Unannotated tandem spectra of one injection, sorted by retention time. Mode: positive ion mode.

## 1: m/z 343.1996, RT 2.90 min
(202.1069,100)
(145.0481,47)
(123.1162,19)
(203.1085,9)
(102.0909,8)
(243.1453,8)
(101.0235,6)
(99.0454,4)
(146.0516,4)
(162.0782,4)

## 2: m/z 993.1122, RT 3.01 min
(129.1016,100)
(244.1303,38)
(226.1201,33)
(993.0999,14)
(544.2058,12)
(187.0728,10)
(989.9157,10)
(84.0827,10)
(240.1337,9)
(491.2114,9)

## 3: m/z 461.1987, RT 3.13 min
(461.1986,100)
(459.1832,52)
(120.0799,2)

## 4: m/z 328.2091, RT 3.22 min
(202.1114,100)
(145.0528,50)
(216.1284,38)
(123.1205,34)
(143.0968,30)
(159.0693,19)
(84.0827,10)
(203.1126,10)
(81.0738,10)
(102.0936,9)

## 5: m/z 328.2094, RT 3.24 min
(202.1123,100)
(145.0524,70)
(123.1195,48)
(216.1275,46)
(99.0460,23)
(159.0696,19)
(143.0983,16)
(102.0945,14)
(228.1297,13)
(81.0725,12)

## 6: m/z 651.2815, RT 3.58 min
(651.2829,100)
(649.2681,18)
(129.1017,6)
(110.0719,3)
(86.0964,3)

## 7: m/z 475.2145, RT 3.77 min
(475.2149,100)
(102.0909,31)
(473.2864,17)
(403.1946,15)
(123.1160,10)
(128.1066,5)
(184.1713,5)
(129.1039,5)
(202.1049,5)
(103.0953,4)

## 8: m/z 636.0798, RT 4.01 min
(136.0786,100)
(120.0835,56)
(446.2714,43)
(622.3096,38)
(248.1660,37)
(110.0735,29)
(147.1161,22)
(129.1051,22)
(86.0984,22)
(102.0573,21)

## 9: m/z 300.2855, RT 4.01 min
(140.1461,100)
(209.1552,75)
(235.1718,73)
(171.1295,23)
(263.7417,22)
(261.1870,22)
(275.2013,18)
(123.1184,15)
(102.0934,10)
(259.1727,9)

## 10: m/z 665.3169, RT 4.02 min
(665.3144,100)
(129.1059,18)
(110.0750,11)
(663.2983,9)
(84.0827,9)
(237.1369,7)
(120.0834,6)
(622.0501,6)
(102.0580,6)
(155.0809,5)

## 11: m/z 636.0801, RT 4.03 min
(136.0787,100)
(120.0831,60)
(110.0738,39)
(248.1660,38)
(622.3087,34)
(446.2716,34)
(86.0990,27)
(147.1154,27)
(102.0566,27)
(252.1163,21)

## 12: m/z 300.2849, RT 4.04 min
(140.1459,100)
(235.1708,57)
(209.1555,57)
(275.2047,27)
(171.1288,25)
(261.1873,17)
(263.7380,17)
(123.1180,10)
(259.1727,10)
(230.9360,9)

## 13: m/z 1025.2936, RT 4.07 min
(318.1739,100)
(199.1132,27)
(319.1784,20)
(185.1685,18)
(120.0837,17)
(129.1038,15)
(171.1149,12)
(213.1655,12)
(465.2429,11)
(221.1179,11)

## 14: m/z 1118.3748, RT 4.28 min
(237.1398,100)
(1118.3788,99)
(350.2278,45)
(166.0641,34)
(209.1423,20)
(220.1127,15)
(129.1047,14)
(159.0963,13)
(110.0729,10)
(932.0430,9)

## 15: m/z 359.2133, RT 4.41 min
(177.0927,100)
(243.0568,13)
(207.1045,10)
(202.1124,9)
(225.0468,6)
(337.2122,6)
(338.9256,5)
(145.0556,5)
(178.1009,5)

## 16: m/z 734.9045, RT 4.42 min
(734.9044,100)
(245.1025,61)
(104.0549,40)
(344.1749,33)
(521.3013,14)
(649.3936,13)
(563.3177,13)
(110.0739,12)
(120.0830,11)
(203.1258,11)

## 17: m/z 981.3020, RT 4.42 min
(302.1566,100)
(465.2225,22)
(237.1391,22)
(136.0773,13)
(303.1604,10)
(129.1059,9)
(155.0702,9)
(159.0941,9)
(350.2293,8)
(466.2251,8)

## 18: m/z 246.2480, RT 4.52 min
(246.2482,100)
(88.0786,22)
(228.2362,20)
(106.0889,13)
(102.0923,6)
(202.2204,5)

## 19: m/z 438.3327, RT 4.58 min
(338.2405,100)
(438.3321,66)
(298.2057,47)
(339.2452,21)
(299.2104,14)
(195.1428,12)
(202.1113,7)
(102.0932,4)
(340.2473,4)
(155.0725,4)

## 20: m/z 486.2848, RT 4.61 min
(486.2837,100)
(484.2693,12)
(134.0612,7)
(123.1207,5)
(431.1645,4)
(135.0663,3)

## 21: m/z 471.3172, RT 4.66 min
(102.0931,100)
(471.3178,37)
(123.1196,23)
(128.1100,11)
(302.2028,6)
(184.1728,5)
(84.0843,4)
(103.0960,3)
(424.3109,3)
(469.2154,3)

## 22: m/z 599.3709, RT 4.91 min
(599.3682,100)
(597.3572,8)
(133.0895,4)
(184.0752,4)
(110.0737,4)
(89.0626,4)

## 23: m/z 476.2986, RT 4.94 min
(476.3003,100)
(250.1848,19)
(474.2858,10)
(251.1873,5)

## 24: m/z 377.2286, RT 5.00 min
(377.2289,100)
(375.2114,16)
(329.1318,5)
(302.2034,4)
(202.1125,3)
(225.0591,3)
(123.1186,3)
(285.1360,3)

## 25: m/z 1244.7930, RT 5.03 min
(567.2183,100)
(258.1501,70)
(120.0827,54)
(568.2223,33)
(698.2585,32)
(812.4335,26)
(355.1335,26)
(270.1156,25)
(549.2048,24)
(426.2416,21)

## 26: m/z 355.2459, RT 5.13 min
(185.1361,100)
(124.0773,89)
(159.1206,82)
(98.0625,30)
(129.0731,25)
(157.1042,25)
(131.0878,14)
(143.0881,12)
(186.1411,10)
(355.2450,10)

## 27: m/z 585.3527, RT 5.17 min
(216.1273,100)
(585.3494,47)
(371.2258,28)
(123.1184,25)
(202.1092,17)
(217.1319,15)
(324.2249,14)
(159.0682,13)
(242.1455,6)
(140.0707,5)

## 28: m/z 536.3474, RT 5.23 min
(184.0773,100)
(518.3312,20)
(104.1087,13)
(519.3394,8)
(86.0977,7)
(133.0673,6)
(125.0011,6)
(185.0815,5)
(105.1124,3)

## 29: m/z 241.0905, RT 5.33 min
(209.0632,100)
(153.0723,24)
(152.0647,17)
(210.0678,12)
(154.0765,4)

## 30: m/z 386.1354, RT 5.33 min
(229.1124,100)
(230.1175,60)
(386.1346,45)
(231.1264,40)
(320.1560,12)
(108.0470,10)
(232.1318,9)
(214.0896,9)
(215.0975,8)
(293.0742,6)

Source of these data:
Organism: Mus musculus
Acquired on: impact
Preparation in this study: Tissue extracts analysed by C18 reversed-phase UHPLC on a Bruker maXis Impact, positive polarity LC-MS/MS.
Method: C18 RP-UHPLC positive maXis Impact
Material: cervix
Accession: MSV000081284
